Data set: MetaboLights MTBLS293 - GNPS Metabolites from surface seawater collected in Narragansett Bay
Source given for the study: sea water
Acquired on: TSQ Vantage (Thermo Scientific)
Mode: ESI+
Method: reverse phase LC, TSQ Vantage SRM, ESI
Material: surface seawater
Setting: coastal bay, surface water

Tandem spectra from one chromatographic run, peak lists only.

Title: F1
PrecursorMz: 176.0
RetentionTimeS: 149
mz: [90.0, 94.2, 106.1, 118.1, 130.0, 131.0, 134.0, 134.8, 141.0, 146.2, 147.6, 149.0, 155.0, 157.4, 158.0, 158.9, 160.5, 163.4]
I: [47, 26, 29, 51, 210, 182, 118, 470, 183, 47, 81, 52, 82, 32, 999, 418, 154, 32]

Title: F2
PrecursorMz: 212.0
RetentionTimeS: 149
mz: [81.0, 94.9, 127.2, 140.2, 151.0, 153.1, 169.6, 170.1, 170.8, 173.9, 175.3, 176.0, 184.2, 191.8, 193.1, 194.1, 195.0, 212.2]
I: [42, 63, 44, 46, 81, 47, 106, 115, 999, 58, 67, 157, 149, 69, 84, 452, 223, 519]

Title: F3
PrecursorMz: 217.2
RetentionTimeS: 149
mz: [72.0, 73.0, 111.0, 118.0, 126.8, 145.0, 155.1, 157.2, 170.9, 173.2, 174.9, 175.8, 185.0, 189.2, 193.0, 199.0, 200.1, 217.0]
I: [112, 177, 113, 73, 90, 89, 418, 66, 206, 148, 204, 629, 264, 60, 104, 999, 102, 329]

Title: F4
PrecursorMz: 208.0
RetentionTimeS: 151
mz: [108.9, 125.0, 136.1, 149.3, 152.0, 155.1, 162.0, 163.1, 166.0, 166.9, 179.8, 183.2, 184.9, 187.1, 188.0, 189.9, 191.1, 208.0]
I: [31, 55, 50, 194, 158, 79, 68, 146, 127, 999, 58, 36, 151, 39, 78, 467, 197, 189]

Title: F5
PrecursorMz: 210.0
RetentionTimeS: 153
mz: [82.8, 124.1, 125.0, 127.2, 149.1, 150.0, 154.1, 164.2, 168.8, 173.6, 186.7, 189.5, 191.0, 192.1, 193.0, 194.1, 201.2, 210.2]
I: [63, 79, 56, 61, 79, 60, 308, 137, 999, 171, 103, 74, 172, 186, 351, 202, 68, 429]

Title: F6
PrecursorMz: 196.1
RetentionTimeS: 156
mz: [81.0, 84.1, 95.1, 125.2, 133.0, 138.0, 140.2, 149.1, 150.0, 151.1, 152.0, 154.1, 154.8, 161.1, 168.1, 178.1, 178.9, 196.2]
I: [55, 46, 89, 55, 105, 45, 43, 49, 97, 146, 155, 169, 999, 829, 74, 494, 319, 128]

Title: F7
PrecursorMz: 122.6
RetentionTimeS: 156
mz: [72.9, 79.0, 80.0, 80.9, 81.9, 87.7, 94.8, 101.5, 102.0, 104.1, 105.0, 105.9, 110.7, 113.2, 122.9]
I: [21, 102, 50, 253, 79, 26, 222, 514, 171, 999, 121, 22, 169, 62, 213]

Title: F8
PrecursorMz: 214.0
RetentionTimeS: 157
mz: [81.2, 88.0, 95.0, 128.8, 130.1, 152.9, 157.9, 163.0, 167.1, 167.7, 172.9, 178.0, 190.8, 193.8, 195.2, 196.1, 202.2, 214.2]
I: [108, 96, 74, 49, 46, 70, 524, 139, 62, 87, 999, 46, 54, 56, 154, 303, 50, 87]

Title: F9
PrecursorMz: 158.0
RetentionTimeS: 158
mz: [101.9, 106.8, 114.0, 116.0, 116.9, 130.1, 139.9, 158.0]
I: [108, 263, 10, 14, 999, 16, 57, 322]

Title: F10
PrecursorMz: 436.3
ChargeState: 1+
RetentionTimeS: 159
mz: [149.9, 215.0, 279.3, 288.1, 322.1, 324.8, 337.1, 347.0, 391.0, 391.6, 392.2, 393.3, 395.5, 396.9, 398.8, 400.9, 419.4]
I: [23, 14, 11, 36, 86, 17, 14, 10, 170, 227, 999, 56, 27, 13, 21, 26, 172]

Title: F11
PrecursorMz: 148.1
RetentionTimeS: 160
mz: [89.1, 90.9, 96.1, 101.9, 103.9, 105.1, 107.2, 118.9, 121.2, 130.0, 131.1, 132.9, 136.4, 138.4, 139.0, 148.0]
I: [51, 10, 35, 175, 87, 169, 46, 27, 71, 999, 177, 42, 148, 54, 24, 643]

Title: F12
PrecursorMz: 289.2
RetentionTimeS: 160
mz: [141.1, 145.2, 147.1, 150.9, 154.9, 203.1, 213.2, 214.1, 217.2, 242.9, 247.7, 248.9, 252.7, 261.0, 271.1, 271.8, 279.6, 289.2]
I: [64, 131, 79, 59, 207, 129, 58, 239, 134, 323, 528, 114, 73, 78, 999, 126, 86, 141]

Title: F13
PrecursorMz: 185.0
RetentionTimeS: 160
mz: [97.1, 98.0, 107.0, 121.2, 122.9, 124.9, 137.0, 139.1, 140.9, 142.9, 143.9, 149.0, 157.3, 158.2, 161.9, 164.1, 167.0, 168.1]
I: [20, 21, 42, 32, 30, 42, 21, 79, 323, 85, 999, 50, 45, 33, 22, 29, 493, 205]

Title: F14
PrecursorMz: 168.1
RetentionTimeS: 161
mz: [111.2, 112.1, 125.9, 126.9, 133.0, 140.9, 147.5, 149.9, 151.0, 156.1, 168.0]
I: [21, 42, 53, 105, 11, 29, 13, 220, 999, 11, 38]

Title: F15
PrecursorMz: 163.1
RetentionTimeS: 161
mz: [72.9, 89.1, 90.9, 100.9, 104.9, 106.8, 109.2, 114.9, 117.1, 118.0, 118.9, 120.9, 122.0, 135.1, 140.0, 144.9, 146.1, 163.0]
I: [122, 112, 317, 28, 119, 640, 41, 27, 92, 36, 26, 999, 625, 55, 150, 300, 154, 362]

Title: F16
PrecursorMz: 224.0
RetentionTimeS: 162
mz: [93.0, 121.0, 149.0, 163.1, 164.0, 165.0, 176.9, 178.1, 179.0, 182.9, 200.8, 205.2, 206.2, 207.1, 208.1, 209.3, 211.9, 224.0]
I: [51, 69, 37, 51, 51, 417, 967, 900, 66, 999, 109, 165, 57, 244, 82, 37, 37, 148]

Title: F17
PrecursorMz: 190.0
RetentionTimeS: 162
mz: [100.0, 101.1, 120.0, 136.1, 143.9, 144.9, 146.0, 147.8, 149.0, 154.1, 158.1, 166.5, 167.0, 169.2, 172.0, 173.0, 180.9, 190.0]
I: [60, 39, 35, 30, 160, 323, 42, 172, 999, 87, 53, 59, 39, 39, 86, 221, 98, 51]

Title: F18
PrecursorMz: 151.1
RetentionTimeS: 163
mz: [62.9, 88.9, 106.9, 109.9, 123.0, 129.8, 130.5, 133.0, 138.8, 151.1]
I: [31, 999, 128, 38, 12, 22, 20, 627, 25, 11]

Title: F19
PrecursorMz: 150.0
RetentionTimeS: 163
mz: [88.0, 103.9, 104.6, 105.1, 105.9, 109.2, 110.1, 122.0, 122.9, 128.8, 129.4, 131.8, 132.3, 133.0, 138.4, 140.8, 150.1]
I: [53, 75, 19, 92, 244, 14, 23, 45, 54, 27, 999, 755, 17, 41, 418, 37, 237]

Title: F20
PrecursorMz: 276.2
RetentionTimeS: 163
mz: [109.2, 124.1, 127.4, 172.1, 182.2, 204.1, 214.9, 216.1, 230.4, 231.0, 234.5, 235.0, 240.0, 247.8, 252.7, 257.5, 258.1, 259.0]
I: [34, 36, 34, 72, 37, 29, 35, 33, 30, 50, 31, 999, 80, 99, 49, 27, 230, 138]

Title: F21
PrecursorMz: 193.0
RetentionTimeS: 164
mz: [100.2, 115.1, 117.0, 119.0, 120.0, 135.2, 149.1, 151.0, 151.8, 153.2, 158.1, 164.1, 165.0, 169.6, 174.0, 175.0, 176.0, 193.0]
I: [16, 17, 35, 106, 29, 17, 40, 23, 999, 19, 13, 28, 26, 35, 62, 132, 41, 26]

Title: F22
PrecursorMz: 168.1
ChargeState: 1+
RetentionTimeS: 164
mz: [109.0, 111.0, 123.0, 124.1, 125.9, 127.0, 127.8, 132.9, 142.1, 151.0, 152.0]
I: [28, 148, 23, 15, 13, 30, 39, 151, 16, 150, 999]

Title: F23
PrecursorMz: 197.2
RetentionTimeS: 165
mz: [83.9, 98.8, 125.0, 135.0, 137.0, 139.1, 141.1, 151.0, 152.0, 153.0, 154.0, 155.1, 156.0, 161.0, 162.2, 177.2, 179.0, 180.1]
I: [83, 77, 91, 145, 86, 49, 178, 126, 166, 58, 90, 285, 355, 313, 121, 87, 999, 119]

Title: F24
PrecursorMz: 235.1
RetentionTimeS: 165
mz: [101.1, 123.1, 145.0, 151.1, 161.1, 179.0, 189.0, 190.9, 192.9, 193.9, 206.8, 211.9, 217.0, 218.1, 235.0]
I: [12, 10, 19, 61, 16, 350, 999, 13, 34, 101, 76, 10, 143, 20, 80]

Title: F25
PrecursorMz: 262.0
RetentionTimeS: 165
mz: [99.9, 148.0, 148.9, 156.0, 179.3, 216.1, 218.2, 220.0, 220.9, 225.9, 241.6, 243.2, 244.0, 245.0, 247.9, 253.3, 254.2, 262.2]
I: [47, 39, 95, 60, 40, 204, 140, 104, 999, 328, 95, 60, 248, 309, 60, 79, 143, 140]

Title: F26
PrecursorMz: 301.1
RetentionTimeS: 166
mz: [150.1, 194.2, 207.0, 211.0, 213.1, 214.1, 238.1, 242.1, 243.2, 253.1, 255.3, 257.2, 260.2, 265.1, 283.0, 286.1, 287.0, 301.2]
I: [43, 59, 26, 38, 751, 45, 97, 999, 50, 157, 57, 78, 27, 40, 75, 453, 25, 166]

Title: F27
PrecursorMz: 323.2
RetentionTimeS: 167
mz: [173.1, 205.2, 207.2, 221.8, 233.0, 242.9, 261.2, 266.9, 277.1, 280.9, 281.9, 285.1, 287.3, 293.1, 295.0, 295.7, 305.1, 308.1]
I: [114, 133, 93, 116, 252, 86, 106, 84, 200, 56, 324, 88, 734, 332, 162, 243, 906, 999]

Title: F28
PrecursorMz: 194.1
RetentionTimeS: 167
mz: [57.9, 93.5, 100.0, 118.2, 134.8, 138.1, 148.3, 150.1, 151.0, 152.0, 152.9, 159.0, 166.1, 170.9, 176.0, 177.1, 179.4, 194.2]
I: [24, 16, 26, 17, 198, 51, 30, 15, 163, 61, 999, 53, 110, 57, 145, 278, 36, 116]

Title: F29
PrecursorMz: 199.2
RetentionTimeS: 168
mz: [81.0, 83.0, 83.9, 94.1, 96.1, 97.1, 101.2, 107.0, 108.0, 111.1, 112.0, 122.0, 157.9, 163.1, 181.1, 182.0, 189.8, 199.2]
I: [25, 48, 82, 33, 31, 27, 26, 24, 24, 26, 37, 24, 999, 40, 196, 24, 28, 527]

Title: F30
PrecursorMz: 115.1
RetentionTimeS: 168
mz: [68.9, 72.0, 73.0, 73.9, 79.9, 86.0, 87.0, 87.9, 91.9, 93.3, 93.9, 94.5, 95.1, 96.9, 98.1, 100.1, 102.9, 115.0]
I: [158, 142, 155, 450, 47, 65, 87, 146, 68, 40, 76, 111, 97, 999, 229, 99, 55, 79]

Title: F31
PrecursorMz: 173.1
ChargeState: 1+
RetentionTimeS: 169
mz: [99.0, 102.1, 115.2, 118.0, 125.8, 127.9, 129.1, 129.7, 131.1, 131.9, 132.8, 134.3, 138.1, 146.1, 153.3, 156.1, 157.0, 173.3]
I: [28, 25, 31, 32, 29, 205, 26, 115, 182, 445, 999, 34, 48, 114, 53, 370, 802, 60]

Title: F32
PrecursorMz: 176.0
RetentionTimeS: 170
mz: [88.9, 90.1, 102.0, 118.1, 120.0, 130.1, 131.1, 132.1, 133.0, 134.0, 134.8, 141.1, 145.9, 148.1, 148.8, 158.1, 158.9, 176.3]
I: [31, 28, 63, 164, 52, 92, 146, 86, 24, 260, 999, 104, 35, 64, 35, 904, 351, 59]

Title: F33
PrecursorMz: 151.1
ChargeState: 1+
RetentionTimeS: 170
mz: [63.1, 88.9, 89.9, 96.1, 107.0, 108.0, 108.9, 110.1, 111.0, 123.2, 124.1, 125.2, 130.8, 131.6, 133.4, 134.0, 134.9, 136.9]
I: [30, 461, 847, 18, 45, 147, 20, 60, 102, 30, 21, 38, 33, 27, 41, 999, 274, 19]

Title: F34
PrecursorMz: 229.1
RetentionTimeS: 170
mz: [71.0, 80.9, 82.9, 111.0, 129.0, 141.1, 146.9, 151.1, 155.0, 161.1, 173.1, 183.1, 185.0, 188.0, 193.1, 197.2, 201.1, 211.0]
I: [24, 19, 28, 33, 343, 24, 416, 59, 29, 19, 71, 37, 18, 101, 156, 16, 32, 999]

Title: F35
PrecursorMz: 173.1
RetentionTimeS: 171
mz: [88.9, 126.9, 128.2, 130.1, 131.0, 131.9, 134.9, 149.9, 154.9, 156.1, 173.1]
I: [13, 25, 15, 15, 11, 999, 19, 31, 150, 18, 823]

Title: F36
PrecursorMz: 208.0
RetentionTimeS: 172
mz: [98.0, 116.9, 140.1, 149.1, 151.3, 152.1, 162.1, 163.8, 166.9, 170.3, 173.1, 181.1, 184.9, 190.0, 191.1, 192.3, 197.0, 208.0]
I: [51, 60, 44, 278, 56, 189, 81, 54, 999, 51, 111, 58, 232, 674, 176, 46, 49, 213]

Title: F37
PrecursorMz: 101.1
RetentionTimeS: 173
mz: [55.0, 56.8, 58.1, 58.9, 59.9, 71.1, 72.1, 72.9, 73.9, 80.1, 83.0, 83.9, 89.0]
I: [17, 12, 44, 373, 999, 17, 41, 45, 124, 25, 412, 211, 18]

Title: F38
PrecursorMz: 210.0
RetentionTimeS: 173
mz: [103.0, 129.1, 150.2, 151.0, 154.2, 163.2, 168.0, 168.8, 173.1, 173.8, 181.0, 183.4, 186.8, 191.0, 192.2, 193.2, 194.1, 210.2]
I: [45, 40, 29, 51, 48, 26, 105, 999, 97, 97, 52, 27, 40, 40, 215, 120, 115, 220]

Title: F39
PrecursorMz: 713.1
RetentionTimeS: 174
mz: [494.9, 648.5, 657.2, 694.2]
I: [169, 502, 126, 999]

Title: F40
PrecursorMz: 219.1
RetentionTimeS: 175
mz: [86.0, 129.0, 132.0, 149.1, 153.1, 173.1, 175.1, 176.9, 178.0, 191.0, 195.0, 198.0, 201.0, 218.8]
I: [13, 15, 530, 16, 15, 892, 19, 45, 111, 14, 11, 20, 999, 17]

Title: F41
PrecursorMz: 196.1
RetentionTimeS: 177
mz: [81.1, 84.0, 90.1, 112.2, 133.1, 137.3, 138.0, 150.0, 151.0, 152.1, 154.0, 154.9, 161.0, 168.0, 175.1, 178.0, 179.0, 196.2]
I: [43, 61, 32, 30, 36, 44, 56, 184, 137, 45, 34, 999, 355, 75, 54, 215, 359, 119]

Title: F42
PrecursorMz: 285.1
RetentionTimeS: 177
mz: [195.1, 197.1, 226.1, 237.0, 239.2, 241.0, 243.2, 249.2, 267.1, 269.6, 270.1, 285.2]
I: [26, 423, 592, 29, 51, 286, 11, 28, 60, 15, 999, 112]

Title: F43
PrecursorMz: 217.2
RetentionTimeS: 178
mz: [73.0, 111.0, 127.0, 130.0, 147.1, 155.0, 170.5, 171.0, 171.7, 173.1, 174.0, 174.9, 176.0, 181.0, 188.8, 199.0, 200.1, 217.1]
I: [288, 112, 266, 99, 104, 432, 94, 728, 170, 539, 999, 139, 472, 64, 152, 654, 255, 382]

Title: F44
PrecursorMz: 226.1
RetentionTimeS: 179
mz: [70.8, 72.9, 103.0, 106.0, 113.6, 123.9, 144.2, 149.0, 150.1, 154.1, 168.9, 182.0, 182.9, 184.9, 197.0, 208.0, 209.5, 226.0]
I: [447, 70, 650, 101, 48, 999, 95, 107, 94, 49, 67, 89, 100, 903, 214, 278, 77, 995]

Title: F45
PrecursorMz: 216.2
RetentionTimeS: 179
mz: [99.9, 131.2, 147.8, 169.9, 171.1, 171.9, 173.3, 173.9, 174.9, 180.4, 181.2, 187.9, 197.2, 197.9, 199.2, 201.3, 206.0, 216.3]
I: [52, 39, 42, 120, 144, 38, 87, 94, 999, 55, 55, 34, 69, 220, 286, 52, 36, 81]

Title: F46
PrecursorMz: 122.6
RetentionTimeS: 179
mz: [63.0, 75.8, 79.0, 81.1, 82.1, 88.1, 95.0, 101.9, 103.9, 106.0]
I: [39, 27, 155, 301, 165, 135, 328, 999, 489, 204]

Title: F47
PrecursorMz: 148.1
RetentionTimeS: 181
mz: [68.0, 74.9, 81.1, 86.0, 88.0, 89.1, 102.1, 105.1, 107.0, 111.6, 115.8, 120.0, 121.1, 127.4, 129.9, 131.0, 139.1, 148.0]
I: [36, 51, 93, 76, 69, 180, 125, 302, 85, 51, 470, 44, 80, 446, 999, 579, 181, 121]

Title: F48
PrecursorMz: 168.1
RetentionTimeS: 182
mz: [111.3, 112.0, 122.0, 125.8, 127.0, 140.1, 141.1, 149.9, 151.0, 168.0]
I: [12, 68, 13, 63, 112, 12, 19, 271, 999, 45]

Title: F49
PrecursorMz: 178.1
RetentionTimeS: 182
mz: [88.0, 102.0, 111.3, 116.1, 119.0, 132.1, 134.2, 134.9, 136.1, 137.1, 149.1, 150.0, 157.2, 158.0, 160.0, 161.0, 175.4, 178.2]
I: [999, 33, 38, 557, 27, 143, 54, 54, 51, 180, 59, 196, 34, 339, 247, 95, 44, 152]

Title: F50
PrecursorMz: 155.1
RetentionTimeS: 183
mz: [73.1, 79.2, 83.0, 92.9, 94.9, 98.9, 109.0, 109.9, 111.1, 113.1, 113.9, 127.1, 134.1, 137.0, 137.9, 141.8, 145.6, 155.0]
I: [34, 19, 16, 18, 72, 36, 188, 28, 60, 165, 227, 53, 43, 530, 78, 26, 15, 999]

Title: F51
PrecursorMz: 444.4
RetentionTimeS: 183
mz: [214.4, 215.3, 285.3, 310.0, 312.3, 327.0, 328.6, 353.9, 370.3, 385.5, 398.0, 401.0, 402.9, 407.8, 416.1, 420.7, 424.1, 427.2]
I: [51, 11, 133, 139, 154, 105, 67, 48, 251, 77, 613, 106, 81, 176, 58, 169, 88, 999]

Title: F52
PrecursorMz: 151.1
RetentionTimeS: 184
mz: [62.9, 88.9, 106.9, 109.9, 129.9, 132.5, 133.0, 133.9]
I: [17, 999, 108, 34, 13, 11, 578, 233]

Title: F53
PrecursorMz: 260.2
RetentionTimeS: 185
mz: [171.0, 192.1, 207.1, 214.0, 215.2, 219.0, 221.9, 223.8, 232.3, 242.1, 243.1, 260.1]
I: [47, 11, 12, 16, 12, 75, 33, 403, 12, 999, 584, 11]

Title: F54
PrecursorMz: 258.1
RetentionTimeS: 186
mz: [123.2, 128.1, 130.2, 135.3, 183.2, 192.2, 194.0, 199.0, 200.2, 211.2, 211.8, 213.0, 216.1, 216.9, 222.0, 225.9, 239.6, 240.3]
I: [34, 31, 56, 102, 59, 44, 56, 129, 53, 59, 63, 45, 55, 999, 495, 116, 162, 203]

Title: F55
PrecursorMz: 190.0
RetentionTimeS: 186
mz: [100.1, 114.9, 129.1, 131.0, 132.0, 140.0, 144.9, 147.9, 148.9, 158.1, 162.5, 166.9, 168.9, 169.5, 172.0, 173.0, 181.1, 190.2]
I: [51, 52, 44, 185, 75, 69, 175, 110, 999, 64, 57, 107, 54, 130, 452, 454, 47, 67]

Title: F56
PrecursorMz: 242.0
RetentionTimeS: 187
mz: [81.1, 131.1, 132.7, 142.3, 159.0, 166.2, 183.1, 195.2, 195.9, 200.1, 200.9, 205.3, 206.0, 208.9, 218.6, 223.2, 224.0, 225.1]
I: [33, 59, 80, 24, 49, 61, 52, 48, 999, 55, 329, 26, 60, 34, 55, 107, 190, 71]

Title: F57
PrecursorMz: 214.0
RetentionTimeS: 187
mz: [81.1, 88.0, 131.1, 137.2, 140.9, 143.3, 153.0, 155.0, 158.1, 167.9, 171.0, 172.9, 177.8, 193.2, 195.3, 196.1, 196.9, 214.2]
I: [78, 243, 138, 84, 203, 82, 87, 121, 721, 147, 151, 999, 91, 95, 284, 516, 184, 203]

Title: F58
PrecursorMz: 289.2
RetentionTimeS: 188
mz: [156.3, 179.2, 195.0, 214.2, 243.1, 245.0, 247.0, 247.9, 248.9, 253.3, 260.7, 262.4, 266.0, 270.9, 271.5, 279.7, 287.2, 289.4]
I: [80, 189, 146, 78, 530, 125, 222, 673, 77, 384, 129, 62, 95, 999, 103, 140, 85, 87]

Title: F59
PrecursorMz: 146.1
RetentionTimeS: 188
mz: [72.0, 73.0, 86.1, 89.9, 100.0, 101.1, 102.0, 103.0, 103.9, 116.1, 125.0, 128.0, 129.0, 133.6, 134.6, 136.9, 137.6, 146.2]
I: [42, 74, 119, 73, 156, 86, 191, 173, 97, 104, 85, 999, 654, 54, 156, 614, 127, 138]

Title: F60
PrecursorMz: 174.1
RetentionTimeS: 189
mz: [59.0, 78.0, 96.9, 101.1, 113.9, 115.1, 116.1, 118.0, 128.0, 129.1, 131.9, 133.0, 138.1, 150.2, 153.0, 156.1, 157.0, 174.1]
I: [24, 23, 24, 29, 24, 36, 31, 105, 95, 34, 182, 371, 26, 52, 64, 418, 999, 473]

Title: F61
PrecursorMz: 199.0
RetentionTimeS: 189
mz: [68.8, 71.9, 81.0, 83.0, 86.0, 92.9, 94.9, 96.9, 99.9, 107.0, 111.0, 114.0, 121.0, 125.0, 128.1, 157.9, 181.0, 199.2]
I: [325, 132, 277, 609, 122, 279, 274, 546, 224, 398, 231, 216, 233, 144, 144, 718, 277, 999]

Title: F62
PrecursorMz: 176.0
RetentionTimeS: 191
mz: [69.2, 89.0, 101.0, 115.2, 117.9, 124.0, 130.0, 130.9, 132.9, 134.0, 134.9, 140.1, 141.0, 155.2, 157.9, 159.0, 163.8, 167.0]
I: [31, 52, 56, 25, 30, 182, 96, 94, 92, 76, 70, 50, 44, 83, 999, 173, 24, 25]

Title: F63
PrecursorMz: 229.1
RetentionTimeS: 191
mz: [83.0, 109.1, 111.0, 129.0, 130.3, 141.0, 146.5, 147.0, 151.0, 169.0, 177.0, 186.9, 187.9, 193.1, 200.8, 211.1, 212.1, 229.3]
I: [31, 31, 56, 252, 34, 32, 36, 250, 89, 36, 47, 78, 126, 185, 26, 999, 31, 55]

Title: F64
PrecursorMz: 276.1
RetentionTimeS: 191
mz: [132.0, 145.0, 150.1, 156.7, 158.9, 216.2, 217.0, 228.1, 230.0, 234.2, 234.9, 240.0, 241.2, 243.9, 246.1, 258.0, 259.1, 267.3]
I: [134, 158, 53, 65, 129, 51, 260, 223, 106, 129, 999, 482, 240, 67, 238, 700, 182, 182]

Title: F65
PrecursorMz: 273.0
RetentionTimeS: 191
mz: [143.0, 155.0, 174.3, 187.2, 199.1, 200.8, 220.2, 221.8, 227.2, 228.6, 231.0, 231.9, 240.8, 242.8, 252.9, 254.4, 255.1, 256.0]
I: [90, 116, 159, 112, 151, 107, 286, 147, 364, 135, 148, 407, 173, 150, 82, 205, 999, 290]

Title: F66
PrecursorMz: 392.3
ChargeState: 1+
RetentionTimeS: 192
mz: [114.0, 149.0, 149.9, 166.9, 167.9, 260.0, 260.6, 261.4, 261.9, 279.0, 280.0, 320.0, 333.2, 339.2, 346.0, 351.3, 374.2, 374.9]
I: [27, 999, 441, 249, 117, 25, 29, 79, 43, 178, 371, 22, 15, 20, 24, 33, 38, 21]

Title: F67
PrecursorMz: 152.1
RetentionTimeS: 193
mz: [88.9, 90.0, 97.0, 104.0, 107.1, 108.0, 109.0, 110.0, 110.9, 112.0, 121.1, 124.1, 125.2, 131.1, 133.9, 135.0, 140.4, 152.0]
I: [80, 365, 25, 65, 52, 430, 74, 88, 471, 69, 30, 149, 56, 291, 999, 848, 45, 295]

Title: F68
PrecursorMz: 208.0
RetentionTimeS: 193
mz: [135.9, 148.3, 149.1, 152.1, 156.1, 162.0, 163.2, 164.0, 166.8, 172.0, 173.1, 183.9, 185.1, 187.1, 190.1, 191.2, 198.8, 208.3]
I: [60, 42, 208, 100, 122, 78, 32, 81, 999, 38, 47, 42, 39, 58, 625, 93, 47, 198]

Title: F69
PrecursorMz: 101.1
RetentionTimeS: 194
mz: [55.9, 56.9, 58.0, 58.9, 59.9, 68.3, 71.9, 72.9, 73.9, 80.6, 82.9, 83.9, 88.5]
I: [12, 11, 35, 383, 999, 16, 13, 128, 126, 11, 273, 53, 19]

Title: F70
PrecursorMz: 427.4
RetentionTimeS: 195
mz: [129.1, 136.1, 147.1, 251.1, 260.6, 269.0, 277.2, 287.1, 291.0, 315.0, 324.4, 340.7, 342.2, 373.9, 381.1, 391.2, 406.9, 409.2]
I: [240, 31, 24, 23, 19, 999, 22, 289, 20, 39, 19, 28, 35, 22, 53, 43, 26, 37]

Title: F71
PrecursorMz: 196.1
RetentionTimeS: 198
mz: [83.9, 112.0, 134.0, 135.1, 137.2, 149.8, 151.0, 152.0, 153.9, 154.9, 161.0, 167.8, 172.6, 175.0, 177.2, 178.1, 179.0, 196.1]
I: [64, 48, 75, 61, 44, 135, 140, 40, 46, 999, 292, 93, 44, 89, 40, 249, 302, 101]

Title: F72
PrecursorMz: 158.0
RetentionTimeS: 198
mz: [102.0, 106.9, 113.9, 116.9, 137.0, 140.0, 141.1, 158.1]
I: [102, 318, 16, 999, 19, 55, 17, 314]

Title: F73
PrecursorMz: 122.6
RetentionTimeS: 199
mz: [58.0, 60.0, 76.0, 78.9, 81.0, 86.2, 88.0, 93.2, 94.0, 95.1, 100.0, 101.9, 103.9, 105.1, 105.8, 110.5, 112.9]
I: [41, 37, 45, 63, 92, 52, 77, 10, 60, 95, 31, 999, 250, 91, 71, 103, 34]

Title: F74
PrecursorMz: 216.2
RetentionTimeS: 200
mz: [138.9, 154.1, 156.2, 159.2, 159.7, 160.3, 166.0, 170.0, 171.2, 172.2, 174.9, 181.5, 183.3, 198.0, 198.9, 199.4, 204.1, 216.2]
I: [95, 47, 85, 84, 122, 177, 82, 195, 136, 94, 999, 89, 88, 411, 487, 124, 105, 100]
